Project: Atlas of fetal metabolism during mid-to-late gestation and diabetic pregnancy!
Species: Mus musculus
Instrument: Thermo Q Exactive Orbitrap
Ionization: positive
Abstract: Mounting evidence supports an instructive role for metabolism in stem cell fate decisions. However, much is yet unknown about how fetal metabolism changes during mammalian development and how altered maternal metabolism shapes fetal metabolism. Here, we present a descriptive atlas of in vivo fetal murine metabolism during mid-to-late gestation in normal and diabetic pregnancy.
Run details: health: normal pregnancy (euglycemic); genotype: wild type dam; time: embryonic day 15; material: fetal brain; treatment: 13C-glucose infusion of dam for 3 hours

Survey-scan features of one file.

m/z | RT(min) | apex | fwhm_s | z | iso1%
375.043 | 8.68 | 7.9e4 | 13 | - | -
227.223 | 8.68 | 7.1e4 | 29 | - | -
780.094 | 8.68 | 4.0e4 | 16 | - | -
413.028 | 8.68 | 3.7e4 | 13 | - | -
347.166 | 8.68 | 3.7e4 | 16 | - | -
171.005 | 8.68 | 2.9e4 | 16 | - | -
101.071 | 8.68 | 2.4e4 | 56 | - | -
136.097 | 8.68 | 2.2e4 | 22 | - | -
308.147 | 8.68 | 2.1e4 | 35 | - | -
272.087 | 8.68 | 1.7e4 | 22 | - | -
189.113 | 8.68 | 1.7e4 | 31 | - | -
118.052 | 8.68 | 1.2e4 | 32 | - | -
635.099 | 8.73 | 1.7e5 | 13 | - | -
569.055 | 8.73 | 1.4e5 | 16 | - | -
212.175 | 8.73 | 1.3e5 | 38 | - | -
142.043 | 8.73 | 1.1e5 | 22 | - | -
142.020 | 8.73 | 8.5e4 | 13 | - | -
890.126 | 8.73 | 6.0e4 | 13 | - | -
241.048 | 8.78 | 2.1e5 | 19 | - | -
184.048 | 8.78 | 1.8e5 | 29 | - | -
142.070 | 8.78 | 1.7e5 | 13 | - | -
142.009 | 8.78 | 1.7e5 | 10 | - | -
157.074 | 8.78 | 9.3e4 | 31 | - | -
156.127 | 8.78 | 7.1e4 | 19 | - | -
142.034 | 8.78 | 6.3e4 | 25 | - | -
710.073 | 8.78 | 5.6e4 | 16 | - | -
156.083 | 8.78 | 4.6e4 | 50 | - | -
246.049 | 8.78 | 3.5e4 | 19 | - | -
212.071 | 8.78 | 3.0e4 | 29 | - | -
382.067 | 8.78 | 2.9e4 | 16 | - | -
142.013 | 8.78 | 2.8e4 | 19 | - | -
205.022 | 8.78 | 2.8e4 | 16 | - | -
382.134 | 8.78 | 2.7e4 | 28 | - | -
156.085 | 8.78 | 2.6e4 | 25 | - | -
245.089 | 8.78 | 2.4e4 | 16 | - | -
262.026 | 8.78 | 2.3e4 | 13 | - | -
523.086 | 8.78 | 2.3e4 | 13 | - | -
315.185 | 8.78 | 2.1e4 | 16 | - | -
270.148 | 8.78 | 1.8e4 | 13 | - | -
590.128 | 8.78 | 1.7e4 | 16 | - | -
365.206 | 8.78 | 1.5e4 | 19 | - | -
173.081 | 8.78 | 1.4e4 | 19 | - | -
847.121 | 8.84 | 1.1e5 | 16 | - | -
446.046 | 8.84 | 1.0e5 | 16 | - | -
156.024 | 8.84 | 8.1e4 | 31 | - | -
143.023 | 8.84 | 8.0e4 | 25 | - | -
156.099 | 8.84 | 6.9e4 | 31 | - | -
587.066 | 8.84 | 6.5e4 | 13 | - | -
449.110 | 8.84 | 4.8e4 | 28 | - | -
367.164 | 8.84 | 4.4e4 | 22 | - | -
145.133 | 8.84 | 2.4e4 | 22 | - | -
431.091 | 8.84 | 2.2e4 | 13 | - | -
179.982 | 8.84 | 2.1e4 | 35 | - | -
283.029 | 8.84 | 2.1e4 | 12 | - | -
221.000 | 8.84 | 1.8e4 | 13 | - | -
305.027 | 8.89 | 1.6e5 | 25 | - | -
212.061 | 8.89 | 1.5e5 | 86 | 1 | 7
319.161 | 8.89 | 1.2e5 | 19 | - | -
466.020 | 8.89 | 9.2e4 | 16 | - | -
494.132 | 8.89 | 6.0e4 | 19 | - | -
607.039 | 8.89 | 5.2e4 | 16 | - | -
146.165 | 8.89 | 5.2e4 | 16 | - | -
232.140 | 8.89 | 4.9e4 | 19 | - | -
233.149 | 8.89 | 4.5e4 | 19 | - | -
446.032 | 8.89 | 3.8e4 | 16 | - | -
142.035 | 8.89 | 3.5e4 | 16 | - | -
304.161 | 8.89 | 3.1e4 | 35 | - | -
349.054 | 8.89 | 3.1e4 | 16 | - | -
327.008 | 8.89 | 2.8e4 | 57 | - | -
335.063 | 8.89 | 2.6e4 | 19 | - | -
204.134 | 8.89 | 2.2e4 | 16 | - | -
284.042 | 8.89 | 1.5e4 | 16 | - | -
141.982 | 8.94 | 1.9e5 | 22 | - | -
142.007 | 8.94 | 1.8e5 | 16 | - | -
262.103 | 8.94 | 1.3e5 | 31 | 1 | 22
142.072 | 8.94 | 1.3e5 | 25 | - | -
250.051 | 8.94 | 1.2e5 | 19 | - | -
343.012 | 8.94 | 1.2e5 | 25 | - | -
519.178 | 8.94 | 1.0e5 | 50 | 1 | 23
156.026 | 8.94 | 9.8e4 | 25 | - | -
235.092 | 8.94 | 8.8e4 | 31 | - | -
156.055 | 8.94 | 8.0e4 | 25 | - | -
156.070 | 8.94 | 5.8e4 | 38 | - | -
171.088 | 8.94 | 5.2e4 | 19 | - | -
290.145 | 8.94 | 4.7e4 | 12 | - | -
142.049 | 8.94 | 3.2e4 | 35 | - | -
219.134 | 8.94 | 3.1e4 | 15 | - | -
409.121 | 8.94 | 3.0e4 | 15 | - | -
156.102 | 8.94 | 2.4e4 | 50 | - | -
282.994 | 8.94 | 2.3e4 | 16 | - | -
312.131 | 8.94 | 2.1e4 | 12 | - | -
283.173 | 8.94 | 2.1e4 | 19 | - | -
156.050 | 8.94 | 2.1e4 | 25 | - | -
277.095 | 8.94 | 2.0e4 | 25 | - | -
89.108 | 8.94 | 1.7e4 | 16 | - | -
212.141 | 8.94 | 1.5e4 | 22 | - | -
220.003 | 8.99 | 1.5e5 | 31 | - | -
221.077 | 8.99 | 1.5e5 | 19 | - | -
663.059 | 8.99 | 9.2e4 | 12 | - | -
156.129 | 8.99 | 7.1e4 | 31 | - | -
247.140 | 8.99 | 5.3e4 | 12 | - | -
262.139 | 8.99 | 4.7e4 | 19 | - | -
205.035 | 8.99 | 4.3e4 | 35 | - | -
209.059 | 8.99 | 4.1e4 | 19 | - | -
305.108 | 8.99 | 4.1e4 | 15 | - | -
214.014 | 8.99 | 3.5e4 | 16 | - | -
261.120 | 8.99 | 3.4e4 | 38 | - | -
344.058 | 8.99 | 2.8e4 | 15 | - | -
212.121 | 8.99 | 2.8e4 | 44 | - | -
544.008 | 8.99 | 2.7e4 | 12 | - | -
617.697 | 8.99 | 2.5e4 | 35 | - | -
271.105 | 8.99 | 2.3e4 | 28 | - | -
150.057 | 8.99 | 2.1e4 | 31 | - | -
260.044 | 8.99 | 2.0e4 | 25 | - | -
217.082 | 8.99 | 1.9e4 | 19 | - | -
329.156 | 8.99 | 1.8e4 | 22 | - | -
190.118 | 8.99 | 1.6e4 | 15 | - | -
338.076 | 9.04 | 2.0e5 | 19 | 1 | 10
335.073 | 9.04 | 1.0e5 | 19 | - | -
194.117 | 9.04 | 9.9e4 | 426 | - | -
248.087 | 9.04 | 9.4e4 | 15 | - | -
617.948 | 9.04 | 9.2e4 | 48 | - | -
422.978 | 9.04 | 6.8e4 | 16 | - | -
543.074 | 9.04 | 5.4e4 | 16 | - | -
308.072 | 9.04 | 4.4e4 | 28 | - | -
308.235 | 9.04 | 4.4e4 | 31 | - | -
146.980 | 9.04 | 4.2e4 | 355 | - | -
545.986 | 9.04 | 4.0e4 | 12 | - | -
244.066 | 9.04 | 3.8e4 | 22 | - | -
476.092 | 9.04 | 3.7e4 | 12 | - | -
311.090 | 9.04 | 3.6e4 | 22 | - | -
106.050 | 9.04 | 3.5e4 | 25 | - | -
706.512 | 9.04 | 3.1e4 | 19 | - | -
285.093 | 9.04 | 3.0e4 | 25 | - | -
706.368 | 9.04 | 2.8e4 | 38 | - | -
380.158 | 9.04 | 2.5e4 | 19 | - | -
306.075 | 9.04 | 2.1e4 | 25 | - | -
233.059 | 9.04 | 2.0e4 | 25 | - | -
166.086 | 9.04 | 1.9e4 | 86 | - | -
152.074 | 9.04 | 1.9e4 | 16 | - | -
192.167 | 9.04 | 1.7e4 | 35 | - | -
164.055 | 9.04 | 1.4e4 | 13 | - | -
212.130 | 9.10 | 1.6e5 | 16 | - | -
310.096 | 9.10 | 1.4e5 | 28 | - | -
389.131 | 9.10 | 1.1e5 | 19 | - | -
618.073 | 9.10 | 9.0e4 | 28 | - | -
233.113 | 9.10 | 7.3e4 | 16 | - | -
156.057 | 9.10 | 5.2e4 | 25 | - | -
403.059 | 9.10 | 5.2e4 | 22 | - | -
299.969 | 9.10 | 4.7e4 | 19 | - | -
203.085 | 9.10 | 4.6e4 | 16 | - | -
308.152 | 9.10 | 4.5e4 | 19 | - | -
308.109 | 9.10 | 4.1e4 | 22 | - | -
202.977 | 9.10 | 4.0e4 | 16 | - | -
212.136 | 9.10 | 4.0e4 | 103 | - | -
308.106 | 9.10 | 3.5e4 | 35 | - | -
307.950 | 9.10 | 3.5e4 | 44 | - | -
285.120 | 9.10 | 3.4e4 | 19 | - | -
408.075 | 9.10 | 3.1e4 | 16 | - | -
179.048 | 9.10 | 2.9e4 | 44 | - | -
301.070 | 9.10 | 2.4e4 | 19 | - | -
84.044 | 9.10 | 2.4e4 | 22 | - | -
289.114 | 9.10 | 2.3e4 | 51 | - | -
121.069 | 9.10 | 2.2e4 | 25 | - | -
281.029 | 9.10 | 2.1e4 | 22 | - | -
77.022 | 9.10 | 1.6e4 | 19 | - | -
545.081 | 9.10 | 1.6e4 | 13 | - | -
182.081 | 9.10 | 1.5e4 | 25 | - | -
205.082 | 9.15 | 1.5e5 | 19 | - | -
212.178 | 9.15 | 1.5e5 | 38 | - | -
588.086 | 9.15 | 1.3e5 | 16 | - | -
324.058 | 9.15 | 1.2e5 | 22 | - | -
402.055 | 9.15 | 1.1e5 | 19 | - | -
256.102 | 9.15 | 1.0e5 | 19 | - | -
212.105 | 9.15 | 9.6e4 | 58 | - | -
282.100 | 9.15 | 7.4e4 | 28 | - | -
212.055 | 9.15 | 5.2e4 | 71 | - | -
706.225 | 9.15 | 4.8e4 | 22 | - | -
405.065 | 9.15 | 4.7e4 | 19 | - | -
404.062 | 9.15 | 4.5e4 | 19 | - | -
706.081 | 9.15 | 4.0e4 | 19 | - | -
279.047 | 9.15 | 3.5e4 | 13 | - | -
705.939 | 9.15 | 3.4e4 | 29 | - | -
212.111 | 9.15 | 3.3e4 | 45 | - | -
457.925 | 9.15 | 3.3e4 | 13 | - | -
379.935 | 9.15 | 3.1e4 | 16 | - | -
220.058 | 9.15 | 2.7e4 | 16 | - | -
333.086 | 9.15 | 2.5e4 | 42 | - | -
406.069 | 9.15 | 2.4e4 | 13 | - | -
161.128 | 9.15 | 2.1e4 | 16 | - | -
290.171 | 9.15 | 2.1e4 | 13 | - | -
293.097 | 9.15 | 2.1e4 | 25 | - | -
261.985 | 9.15 | 2.0e4 | 19 | - | -
76.021 | 9.15 | 1.9e4 | 19 | - | -
276.074 | 9.15 | 1.9e4 | 16 | - | -
117.066 | 9.15 | 1.7e4 | 198 | - | -
210.061 | 9.15 | 1.7e4 | 29 | - | -
301.016 | 9.15 | 1.7e4 | 19 | - | -
284.134 | 9.15 | 1.6e4 | 16 | - | -
93.065 | 9.15 | 1.5e4 | 42 | - | -
